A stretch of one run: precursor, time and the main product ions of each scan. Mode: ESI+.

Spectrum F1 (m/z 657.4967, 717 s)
mz: 117.085 y: 0.073, mz: 157.121 y: 0.053, mz: 166.124 y: 0.064, mz: 175.128 y: 0.152
mz: 195.122 y: 0.043, mz: 233.168 y: 0.109, mz: 265.248 y: 0.070, mz: 309.275 y: 1.000
mz: 310.276 y: 0.160, mz: 311.294 y: 0.122, mz: 351.216 y: 0.056, mz: 447.294 y: 0.064
mz: 563.378 y: 0.045, mz: 621.424 y: 0.048, mz: 654.514 y: 0.077, mz: 655.488 y: 0.113
mz: 655.525 y: 0.154, mz: 657.503 y: 0.312

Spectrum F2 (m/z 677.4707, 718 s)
mz: 283.261 y: 0.170, mz: 327.224 y: 0.169, mz: 328.225 y: 0.044, mz: 337.103 y: 0.379
mz: 338.106 y: 0.059, mz: 365.133 y: 1.000, mz: 366.139 y: 0.211, mz: 609.482 y: 0.257
mz: 610.487 y: 0.074, mz: 611.499 y: 0.078, mz: 675.514 y: 0.129

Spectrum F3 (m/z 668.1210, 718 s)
mz: 175.129 y: 0.299, mz: 233.171 y: 0.397, mz: 273.186 y: 0.340, mz: 281.136 y: 0.276
mz: 313.196 y: 0.313, mz: 365.132 y: 0.353, mz: 389.247 y: 0.446, mz: 409.266 y: 0.451
mz: 409.768 y: 0.310, mz: 438.286 y: 0.378, mz: 438.785 y: 0.260, mz: 447.295 y: 0.621
mz: 467.310 y: 0.380, mz: 505.332 y: 0.529, mz: 563.383 y: 0.566, mz: 621.418 y: 0.600
mz: 664.555 y: 0.524, mz: 668.122 y: 1.000

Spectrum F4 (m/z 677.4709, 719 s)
mz: 283.262 y: 0.181, mz: 327.226 y: 0.167, mz: 337.103 y: 0.610, mz: 338.105 y: 0.064
mz: 365.135 y: 1.000, mz: 366.138 y: 0.166, mz: 609.485 y: 0.183, mz: 610.483 y: 0.087
mz: 675.515 y: 0.104

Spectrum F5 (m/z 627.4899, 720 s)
mz: 123.074 y: 0.110, mz: 145.096 y: 0.089, mz: 151.109 y: 0.186, mz: 169.133 y: 0.079
mz: 178.162 y: 0.079, mz: 181.083 y: 0.097, mz: 243.177 y: 0.098, mz: 279.234 y: 0.086
mz: 319.188 y: 1.000, mz: 343.223 y: 0.269, mz: 344.233 y: 0.136, mz: 345.194 y: 0.078
mz: 345.238 y: 0.092, mz: 347.252 y: 0.150, mz: 349.266 y: 0.189, mz: 371.252 y: 0.140
mz: 625.474 y: 0.153, mz: 627.496 y: 0.385

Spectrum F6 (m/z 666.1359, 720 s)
mz: 117.087 y: 0.451, mz: 157.119 y: 0.193, mz: 175.129 y: 0.492, mz: 186.121 y: 0.434
mz: 215.146 y: 0.188, mz: 233.172 y: 0.500, mz: 244.164 y: 0.222, mz: 291.213 y: 0.267
mz: 389.249 y: 0.494, mz: 409.262 y: 0.243, mz: 447.293 y: 0.428, mz: 448.297 y: 0.197
mz: 496.331 y: 0.252, mz: 505.334 y: 0.477, mz: 563.375 y: 0.384, mz: 621.417 y: 0.457
mz: 663.552 y: 1.000, mz: 664.556 y: 0.545

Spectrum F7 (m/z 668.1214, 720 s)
mz: 117.086 y: 0.350, mz: 175.130 y: 0.445, mz: 186.118 y: 0.280, mz: 233.173 y: 0.608
mz: 380.242 y: 0.372, mz: 389.251 y: 0.513, mz: 409.267 y: 0.357, mz: 438.284 y: 0.520
mz: 447.294 y: 0.828, mz: 496.332 y: 0.300, mz: 496.830 y: 0.337, mz: 505.332 y: 0.584
mz: 563.377 y: 0.603, mz: 609.477 y: 0.300, mz: 621.416 y: 0.424, mz: 664.558 y: 0.502
mz: 665.550 y: 0.506, mz: 668.124 y: 1.000

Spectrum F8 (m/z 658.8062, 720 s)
mz: 117.087 y: 0.170, mz: 125.092 y: 0.059, mz: 175.131 y: 0.137, mz: 215.168 y: 0.057
mz: 233.172 y: 0.169, mz: 234.175 y: 0.088, mz: 265.252 y: 0.067, mz: 283.259 y: 0.116
mz: 291.218 y: 0.058, mz: 309.276 y: 1.000, mz: 310.282 y: 0.215, mz: 311.290 y: 0.135
mz: 349.269 y: 0.051, mz: 389.245 y: 0.068, mz: 447.291 y: 0.078, mz: 505.330 y: 0.061
mz: 655.526 y: 0.059, mz: 656.484 y: 0.085

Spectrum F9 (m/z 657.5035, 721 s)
mz: 117.087 y: 0.062, mz: 147.078 y: 0.057, mz: 175.131 y: 0.086, mz: 186.120 y: 0.048
mz: 233.175 y: 0.066, mz: 265.251 y: 0.068, mz: 309.277 y: 1.000, mz: 310.281 y: 0.302
mz: 338.103 y: 0.052, mz: 340.117 y: 0.044, mz: 447.287 y: 0.045, mz: 563.368 y: 0.043
mz: 586.508 y: 0.167, mz: 587.522 y: 0.083, mz: 621.427 y: 0.070, mz: 654.505 y: 0.094
mz: 655.518 y: 0.201, mz: 657.499 y: 0.184

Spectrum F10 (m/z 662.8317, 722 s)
mz: 115.071 y: 0.444, mz: 117.088 y: 0.620, mz: 157.120 y: 0.718, mz: 175.130 y: 1.000
mz: 186.123 y: 0.301, mz: 233.173 y: 0.956, mz: 244.164 y: 0.338, mz: 273.183 y: 0.325
mz: 291.214 y: 0.468, mz: 309.277 y: 0.295, mz: 310.276 y: 0.311, mz: 389.251 y: 0.667
mz: 409.269 y: 0.282, mz: 447.293 y: 0.940, mz: 496.325 y: 0.336, mz: 505.333 y: 0.939
mz: 563.376 y: 0.695, mz: 621.423 y: 0.763

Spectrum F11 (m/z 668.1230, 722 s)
mz: 117.087 y: 0.221, mz: 175.129 y: 0.295, mz: 186.120 y: 0.328, mz: 215.141 y: 0.213
mz: 233.173 y: 0.249, mz: 365.132 y: 0.203, mz: 371.238 y: 0.237, mz: 389.248 y: 0.364
mz: 409.266 y: 0.272, mz: 447.290 y: 0.360, mz: 505.334 y: 0.501, mz: 563.378 y: 0.418
mz: 621.420 y: 0.411, mz: 622.422 y: 0.246, mz: 664.555 y: 0.242, mz: 665.540 y: 0.354
mz: 666.543 y: 0.277, mz: 668.122 y: 1.000

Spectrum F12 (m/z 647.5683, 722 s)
mz: 327.223 y: 0.062, mz: 337.102 y: 1.000, mz: 338.105 y: 0.057, mz: 361.232 y: 0.128
mz: 362.236 y: 0.077, mz: 645.504 y: 0.107

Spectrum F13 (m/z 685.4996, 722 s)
mz: 109.093 y: 0.155, mz: 151.105 y: 0.179, mz: 175.128 y: 0.139, mz: 209.114 y: 0.185
mz: 215.144 y: 0.118, mz: 357.201 y: 0.129, mz: 398.277 y: 0.167, mz: 399.213 y: 0.410
mz: 399.282 y: 0.129, mz: 401.229 y: 1.000, mz: 402.231 y: 0.397, mz: 403.245 y: 0.751
mz: 503.401 y: 0.292, mz: 681.555 y: 0.151, mz: 682.559 y: 0.445, mz: 683.494 y: 0.613
mz: 683.547 y: 0.639, mz: 685.502 y: 0.893

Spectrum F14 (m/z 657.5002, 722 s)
mz: 117.085 y: 0.062, mz: 151.110 y: 0.044, mz: 175.130 y: 0.071, mz: 215.153 y: 0.041
mz: 233.172 y: 0.100, mz: 237.218 y: 0.044, mz: 255.224 y: 0.046, mz: 309.278 y: 1.000
mz: 310.275 y: 0.177, mz: 311.294 y: 0.119, mz: 349.264 y: 0.073, mz: 373.232 y: 0.042
mz: 447.286 y: 0.043, mz: 586.516 y: 0.126, mz: 587.517 y: 0.103, mz: 654.514 y: 0.123
mz: 655.516 y: 0.227, mz: 657.504 y: 0.205

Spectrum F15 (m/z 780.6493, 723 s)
mz: 133.080 y: 0.056, mz: 183.095 y: 0.055, mz: 183.206 y: 0.053, mz: 184.103 y: 0.053
mz: 191.100 y: 0.070, mz: 255.154 y: 0.052, mz: 255.230 y: 1.000, mz: 256.233 y: 0.118
mz: 283.257 y: 0.089, mz: 307.190 y: 0.056, mz: 309.278 y: 0.052, mz: 438.293 y: 0.053
mz: 497.315 y: 0.062, mz: 609.476 y: 0.082, mz: 709.412 y: 0.059, mz: 723.493 y: 0.077
mz: 777.565 y: 0.066, mz: 780.653 y: 0.152

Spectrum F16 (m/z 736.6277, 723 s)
mz: 87.042 y: 0.091, mz: 139.106 y: 0.117, mz: 189.125 y: 0.087, mz: 233.178 y: 0.109
mz: 255.229 y: 1.000, mz: 256.238 y: 0.112, mz: 283.267 y: 0.138, mz: 297.278 y: 0.357
mz: 325.286 y: 0.088, mz: 327.228 y: 0.179, mz: 438.292 y: 0.113, mz: 453.297 y: 0.133
mz: 457.316 y: 0.089, mz: 609.488 y: 0.293, mz: 610.493 y: 0.133, mz: 733.606 y: 0.104
mz: 734.589 y: 0.114, mz: 736.637 y: 0.178

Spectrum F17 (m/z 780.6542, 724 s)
mz: 117.085 y: 0.061, mz: 146.979 y: 0.124, mz: 255.228 y: 1.000, mz: 256.233 y: 0.214
mz: 283.262 y: 0.046, mz: 297.276 y: 0.063, mz: 328.225 y: 0.044, mz: 339.253 y: 0.045
mz: 351.230 y: 0.049, mz: 461.295 y: 0.049, mz: 478.821 y: 0.049, mz: 495.291 y: 0.082
mz: 496.330 y: 0.050, mz: 610.467 y: 0.050, mz: 723.503 y: 0.073, mz: 777.595 y: 0.066
mz: 778.580 y: 0.103, mz: 780.654 y: 0.108

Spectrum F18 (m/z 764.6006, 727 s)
mz: 175.131 y: 0.229, mz: 184.070 y: 1.000, mz: 309.277 y: 0.183, mz: 351.219 y: 0.190
mz: 409.765 y: 0.168, mz: 445.294 y: 0.408, mz: 463.299 y: 0.202, mz: 467.310 y: 0.151
mz: 496.325 y: 0.167, mz: 505.328 y: 0.262, mz: 583.394 y: 0.156, mz: 583.892 y: 0.202
mz: 737.506 y: 0.173, mz: 760.592 y: 0.149, mz: 761.574 y: 0.254, mz: 761.612 y: 0.390
mz: 762.603 y: 0.223, mz: 764.595 y: 0.593

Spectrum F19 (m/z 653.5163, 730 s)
mz: 221.148 y: 0.049, mz: 239.160 y: 0.054, mz: 278.209 y: 0.078, mz: 311.201 y: 0.059
mz: 316.283 y: 0.046, mz: 317.162 y: 0.050, mz: 327.230 y: 0.074, mz: 337.101 y: 1.000
mz: 337.160 y: 0.056, mz: 338.107 y: 0.172, mz: 344.237 y: 0.046, mz: 346.243 y: 0.063
mz: 369.239 y: 0.213, mz: 585.453 y: 0.058, mz: 651.437 y: 0.057, mz: 651.491 y: 0.057
mz: 651.545 y: 0.057, mz: 653.518 y: 0.321

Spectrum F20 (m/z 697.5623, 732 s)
mz: 97.097 y: 0.081, mz: 107.079 y: 0.081, mz: 139.071 y: 0.096, mz: 183.095 y: 0.080
mz: 255.223 y: 0.117, mz: 257.236 y: 0.083, mz: 263.234 y: 0.078, mz: 268.158 y: 0.106
mz: 299.160 y: 0.083, mz: 303.201 y: 0.108, mz: 402.231 y: 0.088, mz: 411.257 y: 0.104
mz: 413.302 y: 0.081, mz: 609.474 y: 0.124, mz: 609.520 y: 0.087, mz: 695.524 y: 0.159
mz: 695.584 y: 0.161, mz: 697.562 y: 1.000

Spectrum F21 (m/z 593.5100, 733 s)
mz: 95.082 y: 0.049, mz: 125.132 y: 0.046, mz: 133.099 y: 0.047, mz: 151.105 y: 0.050
mz: 266.280 y: 0.064, mz: 267.284 y: 0.048, mz: 283.272 y: 0.057, mz: 284.298 y: 0.079
mz: 292.290 y: 0.045, mz: 302.304 y: 0.079, mz: 309.297 y: 0.062, mz: 310.308 y: 0.044
mz: 326.313 y: 0.044, mz: 555.528 y: 0.074, mz: 572.540 y: 0.090, mz: 573.544 y: 0.209
mz: 574.543 y: 0.072, mz: 593.508 y: 1.000

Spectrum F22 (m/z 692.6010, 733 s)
mz: 87.043 y: 0.077, mz: 97.026 y: 0.089, mz: 135.115 y: 0.076, mz: 146.099 y: 0.076
mz: 175.152 y: 0.081, mz: 207.106 y: 0.112, mz: 255.227 y: 1.000, mz: 256.232 y: 0.320
mz: 283.260 y: 0.253, mz: 297.215 y: 0.105, mz: 311.293 y: 0.080, mz: 379.251 y: 0.077
mz: 397.390 y: 0.083, mz: 562.878 y: 0.088, mz: 676.558 y: 0.097, mz: 689.544 y: 0.110
mz: 690.546 y: 0.076, mz: 690.597 y: 0.133

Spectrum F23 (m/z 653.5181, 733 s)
mz: 109.099 y: 0.047, mz: 161.130 y: 0.042, mz: 337.103 y: 1.000, mz: 338.106 y: 0.232
mz: 343.217 y: 0.052, mz: 369.238 y: 0.227, mz: 583.456 y: 0.064, mz: 651.504 y: 0.064
mz: 653.521 y: 0.223

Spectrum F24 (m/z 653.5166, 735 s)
mz: 337.103 y: 1.000, mz: 338.108 y: 0.198, mz: 369.234 y: 0.054, mz: 651.536 y: 0.061
mz: 653.523 y: 0.159

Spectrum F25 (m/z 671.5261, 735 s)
mz: 233.176 y: 0.088, mz: 281.138 y: 0.104, mz: 303.224 y: 0.105, mz: 309.279 y: 0.121
mz: 327.232 y: 0.082, mz: 359.208 y: 0.112, mz: 363.230 y: 0.132, mz: 375.250 y: 0.111
mz: 387.248 y: 1.000, mz: 388.257 y: 0.204, mz: 555.442 y: 0.194, mz: 611.521 y: 0.085
mz: 667.517 y: 0.113, mz: 667.779 y: 0.135, mz: 668.487 y: 0.100, mz: 669.486 y: 0.176
mz: 669.530 y: 0.137, mz: 671.526 y: 0.722

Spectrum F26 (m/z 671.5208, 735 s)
mz: 109.096 y: 0.068, mz: 136.068 y: 0.069, mz: 145.117 y: 0.066, mz: 157.098 y: 0.063
mz: 184.112 y: 0.131, mz: 197.129 y: 0.073, mz: 233.173 y: 0.063, mz: 267.135 y: 0.064
mz: 301.175 y: 0.144, mz: 327.226 y: 0.133, mz: 329.214 y: 0.064, mz: 380.240 y: 0.105
mz: 387.251 y: 1.000, mz: 388.258 y: 0.160, mz: 389.227 y: 0.160, mz: 395.362 y: 0.082
mz: 669.494 y: 0.149, mz: 671.522 y: 0.597

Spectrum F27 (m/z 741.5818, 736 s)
mz: 107.071 y: 0.068, mz: 133.082 y: 0.070, mz: 163.904 y: 0.072, mz: 255.230 y: 0.149
mz: 283.265 y: 0.089, mz: 307.264 y: 0.096, mz: 318.170 y: 0.077, mz: 395.360 y: 0.086
mz: 397.382 y: 0.110, mz: 405.267 y: 0.063, mz: 417.185 y: 0.065, mz: 429.262 y: 0.069
mz: 675.579 y: 0.081, mz: 737.632 y: 0.075, mz: 738.569 y: 0.092, mz: 739.566 y: 0.100
mz: 739.606 y: 0.142, mz: 741.576 y: 1.000

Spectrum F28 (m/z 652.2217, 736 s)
mz: 255.231 y: 0.056, mz: 337.102 y: 1.000, mz: 338.106 y: 0.185, mz: 369.240 y: 0.116

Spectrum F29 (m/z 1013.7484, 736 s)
mz: 117.086 y: 0.713, mz: 157.117 y: 0.565, mz: 175.129 y: 0.573, mz: 217.175 y: 0.247
mz: 233.174 y: 0.493, mz: 262.194 y: 0.216, mz: 291.211 y: 0.556, mz: 291.725 y: 0.258
mz: 293.193 y: 0.234, mz: 302.202 y: 0.311, mz: 331.235 y: 0.218, mz: 360.250 y: 0.316
mz: 365.245 y: 0.231, mz: 523.381 y: 0.224, mz: 592.424 y: 0.218, mz: 853.591 y: 0.222
mz: 1011.726 y: 0.234, mz: 1013.757 y: 1.000

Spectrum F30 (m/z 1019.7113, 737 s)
mz: 117.086 y: 0.148, mz: 157.121 y: 0.386, mz: 175.132 y: 0.249, mz: 233.170 y: 0.297
mz: 244.161 y: 0.176, mz: 273.177 y: 0.199, mz: 302.194 y: 0.138, mz: 564.376 y: 0.127
mz: 621.424 y: 0.265, mz: 679.463 y: 0.253, mz: 737.501 y: 0.137, mz: 1015.728 y: 0.185
mz: 1016.224 y: 0.450, mz: 1016.729 y: 0.815, mz: 1017.229 y: 0.811, mz: 1017.733 y: 0.220
mz: 1018.200 y: 0.290, mz: 1019.704 y: 1.000

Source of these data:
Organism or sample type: Homo sapiens
Instrument: maXis
Study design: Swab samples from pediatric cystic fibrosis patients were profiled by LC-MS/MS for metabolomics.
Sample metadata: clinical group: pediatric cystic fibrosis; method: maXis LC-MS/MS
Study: Pediatric CF samples
Keywords: Cystic fibrosis, pediatric
